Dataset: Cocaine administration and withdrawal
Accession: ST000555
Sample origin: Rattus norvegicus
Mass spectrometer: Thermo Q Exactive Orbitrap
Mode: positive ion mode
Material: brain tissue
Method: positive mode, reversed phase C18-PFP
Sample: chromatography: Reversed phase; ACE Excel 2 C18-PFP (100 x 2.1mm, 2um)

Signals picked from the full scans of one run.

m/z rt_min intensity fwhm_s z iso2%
660.5 1.10 2.8e4 2 - -
837.7 1.10 2.7e4 3 - -
996.3 1.11 9.9e4 1 - -
852.2 1.11 5.5e4 2 1 10
927.6 1.11 4.1e4 2 1 -
344.9 1.11 3.0e4 1 - -
247.1 1.11 2.8e4 2 - -
185.1 1.12 1.1e5 2 - -
933.6 1.12 5.7e4 4 - -
839.6 1.12 4.7e4 3 - -
857.6 1.12 3.8e4 4 1 -
936.6 1.12 3.5e4 3 1 -
274.8 1.12 3.1e4 2 - -
353.8 1.12 2.9e4 1 - -
210.2 1.12 2.7e4 2 - -
656.1 1.12 7.6e4 2 1 -
841.1 1.12 5.6e4 2 1 24
916.9 1.12 5.4e4 3 - -
933.1 1.12 5.2e4 2 - -
327.7 1.12 4.9e4 2 - -
924.6 1.12 4.2e4 3 - -
981.0 1.12 4.0e4 1 1 -
941.8 1.12 2.9e4 2 1 -
670.9 1.12 2.9e4 2 - -
858.0 1.12 2.8e4 3 - -
136.2 1.13 1.0e5 2 - -
304.2 1.13 9.9e4 2 - -
992.8 1.13 6.0e4 3 1 -
840.4 1.13 4.9e4 2 - -
489.7 1.13 3.9e4 2 1 -
925.2 1.13 3.7e4 4 1 -
488.1 1.14 1.1e5 2 - -
700.7 1.14 6.0e4 3 - -
916.5 1.14 4.2e4 2 - -
932.0 1.14 3.0e4 1 - -
296.5 1.14 2.9e4 4 - -
953.8 1.14 2.6e4 3 - -
394.9 1.14 1.0e5 2 1 -
297.0 1.14 8.6e4 2 1 -
212.9 1.14 7.2e4 3 - -
488.9 1.14 6.7e4 2 - -
349.3 1.14 4.6e4 1 - -
870.1 1.14 4.5e4 3 - -
785.7 1.14 3.1e4 2 - -
302.0 1.14 2.9e4 4 - -
900.0 1.14 2.7e4 1 - -
365.2 1.15 3.1e4 2 - -
261.2 1.15 1.1e5 2 1 -
991.9 1.15 9.0e4 5 - -
990.2 1.15 8.7e4 4 - -
345.7 1.15 7.9e4 1 - -
289.0 1.15 7.4e4 2 - -
196.0 1.15 7.1e4 2 - -
250.2 1.15 4.9e4 3 - -
300.3 1.15 2.6e4 2 - -
333.9 1.16 7.3e4 2 1 -
415.6 1.16 7.0e4 2 - -
454.1 1.16 5.3e4 4 - -
215.2 1.16 5.0e4 2 - -
365.7 1.16 3.6e4 3 - -
319.3 1.16 3.1e4 2 - -
290.0 1.16 2.7e4 2 - -
973.7 1.16 2.6e4 2 1 19
258.1 1.17 1.2e5 2 - -
273.0 1.17 5.2e4 2 - -
113.2 1.18 4.1e4 3 - -
88.1 1.18 1.1e5 3 - -
224.2 1.19 5.8e4 8 - -
80.3 1.20 5.4e4 4 - -
168.2 1.20 3.3e4 20 - -
594.8 1.20 3.1e4 3 - -
111.1 1.20 3.8e4 5 - -
87.3 1.20 3.1e4 3 - -
209.9 1.20 2.7e4 7 - -
594.1 1.22 6.2e4 3 - -
428.9 1.22 5.8e4 2 - -
227.5 1.22 4.3e4 8 - -
596.3 1.22 3.4e4 2 - -
228.2 1.22 3.2e4 4 - -
338.9 1.22 3.1e4 2 1 -
209.2 1.22 3.0e4 5 - -
624.5 1.22 2.6e4 2 - -
307.1 1.22 2.8e4 3 - -
667.2 1.23 9.6e4 2 1 18
677.5 1.23 4.8e4 3 - -
267.5 1.23 3.0e4 2 - -
372.1 1.23 2.9e4 4 - -
666.5 1.24 1.1e5 3 - -
648.8 1.24 5.2e4 4 - -
649.7 1.24 3.9e4 2 - -
765.2 1.24 3.6e4 2 - -
766.5 1.24 3.3e4 3 1 26
685.3 1.24 3.0e4 2 1 -
211.1 1.24 2.8e4 6 - -
729.9 1.25 8.3e4 2 1 14
247.2 1.25 2.9e4 7 - -
460.1 1.25 7.9e4 2 1 -
757.4 1.25 7.4e4 2 1 -
175.2 1.25 4.8e4 4 - -
839.7 1.25 4.3e4 3 - -
730.5 1.25 4.1e4 4 - -
905.2 1.25 3.9e4 3 - -
896.5 1.25 2.8e4 3 - -
910.1 1.26 1.0e5 3 - -
325.0 1.26 7.7e4 3 - -
341.9 1.26 6.9e4 3 1 -
144.3 1.26 6.0e4 3 - -
406.1 1.26 3.4e4 2 - -
304.1 1.26 2.9e4 3 - -
847.2 1.26 2.8e4 3 1 -
810.8 1.27 7.0e4 3 1 -
432.5 1.27 5.9e4 2 - -
972.9 1.27 4.9e4 6 - -
248.2 1.27 3.9e4 3 - -
891.8 1.27 3.7e4 3 - -
246.2 1.27 3.3e4 5 - -
927.7 1.27 3.0e4 2 1 -
990.4 1.28 1.0e5 3 - -
819.4 1.28 9.7e4 3 - -
360.2 1.28 9.0e4 3 - -
999.7 1.28 8.1e4 3 - -
974.0 1.28 8.1e4 2 1 10
999.1 1.28 8.1e4 2 - -
986.3 1.28 7.0e4 3 1 17
977.2 1.28 6.6e4 3 - -
892.7 1.28 5.7e4 2 - -
985.3 1.28 5.7e4 2 - -
904.4 1.28 2.7e4 1 - -
401.3 1.28 2.6e4 3 - -
901.9 1.28 1.2e5 3 1 -
900.6 1.28 9.3e4 1 - -
146.2 1.28 6.9e4 11 - -
478.3 1.29 5.3e4 2 1 -
217.1 1.29 3.3e4 19 - -
476.6 1.29 2.7e4 2 - -
571.8 1.29 4.6e4 2 1 -
358.3 1.29 3.9e4 2 - -
177.2 1.29 3.9e4 3 - -
129.2 1.29 3.7e4 4 - -
694.8 1.29 2.9e4 1 - -
279.3 1.30 7.7e4 6 - -
571.4 1.30 4.5e4 2 - -
386.1 1.30 3.9e4 2 - -
254.3 1.30 3.2e4 2 - -
200.1 1.30 3.1e4 2 - -
409.2 1.30 3.0e4 2 - -
369.9 1.31 9.5e4 2 - -
464.8 1.31 7.8e4 1 - -
240.4 1.31 7.7e4 4 - -
208.1 1.31 7.4e4 2 - -
610.7 1.31 6.9e4 2 1 5
376.2 1.31 5.7e4 2 - -
352.9 1.31 5.5e4 2 - -
152.2 1.31 4.4e4 2 - -
253.2 1.31 4.3e4 2 - -
383.5 1.31 2.8e4 3 - -
288.8 1.31 7.5e4 2 - -
148.1 1.32 5.5e4 5 - -
283.2 1.32 4.4e4 2 1 -
282.1 1.33 6.2e4 1 - -
193.2 1.33 5.7e4 2 - -
499.2 1.33 3.9e4 2 1 -
261.9 1.33 1.0e5 2 - -
157.2 1.33 4.3e4 2 - -
476.2 1.33 4.1e4 3 1 -
607.7 1.33 3.8e4 3 1 -
276.2 1.33 3.6e4 2 - -
304.6 1.33 3.5e4 4 - -
468.4 1.33 3.0e4 3 - -
194.2 1.33 3.0e4 12 - -
375.0 1.34 1.3e5 2 - -
749.4 1.34 7.0e4 3 - -
113.2 1.34 5.5e4 2 - -
674.7 1.34 4.4e4 2 1 -
385.1 1.34 4.3e4 2 - -
189.2 1.34 3.7e4 5 - -
424.6 1.34 3.5e4 2 - -
748.6 1.34 3.2e4 3 - -
433.6 1.34 3.0e4 2 - -
592.5 1.34 2.9e4 2 - -
672.2 1.34 3.7e4 2 - -
548.6 1.34 3.0e4 3 - -
140.3 1.34 2.7e4 4 - -
238.1 1.35 1.0e5 2 - -
366.1 1.35 3.7e4 2 - -
165.1 1.35 3.5e4 3 - -
299.2 1.35 3.2e4 4 - -
544.9 1.35 2.8e4 3 - -
362.9 1.36 1.2e5 2 - -
364.1 1.36 7.0e4 7 1 -
362.2 1.36 4.3e4 3 - -
325.5 1.36 3.8e4 2 - -
303.0 1.36 3.1e4 2 - -
544.4 1.36 2.7e4 3 - -
344.1 1.36 8.3e4 3 1 -
205.2 1.36 7.3e4 2 - -
368.2 1.36 3.8e4 3 - -
411.2 1.36 3.8e4 1 - -
376.9 1.36 3.5e4 1 - -
550.5 1.36 2.9e4 1 - -
